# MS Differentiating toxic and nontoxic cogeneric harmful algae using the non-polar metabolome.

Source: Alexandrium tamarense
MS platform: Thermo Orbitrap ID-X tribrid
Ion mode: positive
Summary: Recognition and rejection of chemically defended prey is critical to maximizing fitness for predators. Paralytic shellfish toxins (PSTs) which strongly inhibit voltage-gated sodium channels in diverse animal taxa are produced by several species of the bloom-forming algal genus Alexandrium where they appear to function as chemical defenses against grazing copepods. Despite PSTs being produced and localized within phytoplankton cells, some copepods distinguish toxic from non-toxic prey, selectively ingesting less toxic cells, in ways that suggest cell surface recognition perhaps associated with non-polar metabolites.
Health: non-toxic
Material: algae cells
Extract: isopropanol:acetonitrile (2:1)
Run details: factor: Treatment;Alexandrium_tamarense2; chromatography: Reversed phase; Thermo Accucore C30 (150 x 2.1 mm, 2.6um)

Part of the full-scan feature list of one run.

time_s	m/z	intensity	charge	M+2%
430	748.645	1.1e6	1	-
430	835.722	1.1e6	-	-
430	684.614	1.1e6	1	-
430	1006.844	9.0e5	1	38
430	874.692	4.7e6	1	23
430	970.786	4.6e6	1	-
430	936.766	4.3e6	1	-
430	944.770	4.2e6	1	-
430	891.647	2.8e6	1	-
430	786.661	2.6e6	1	14
430	865.632	2.4e6	1	15
430	565.245	2.2e6	1	-
430	843.542	2.1e6	1	24
430	848.677	2.0e6	1	-
430	798.661	2.0e6	1	-
430	962.781	1.3e6	1	-
430	930.647	9.4e5	1	-
430	1018.865	9.3e5	1	58
430	934.777	8.4e5	-	-
430	946.750	7.9e5	-	-
431	718.635	4.9e6	1	13
431	954.776	4.8e6	1	-
431	928.760	3.2e6	1	-
431	1456.106	1.3e6	1	38
431	1601.999	1.2e6	1	-
431	983.753	1.0e6	-	-
431	982.750	9.4e5	-	-
431	942.755	8.1e5	-	-
431	862.750	2.9e6	1	16
431	746.609	2.6e6	1	19
431	867.706	1.0e6	1	-
431	369.352	8.1e5	1	-
431	980.792	7.8e5	1	-
431	750.640	7.5e5	1	-
432	888.765	3.1e6	1	27
432	959.731	7.1e5	1	-
432	893.721	6.8e5	1	-
432	916.730	4.4e6	-	-
432	969.694	3.1e6	1	29
432	838.750	1.7e6	1	-
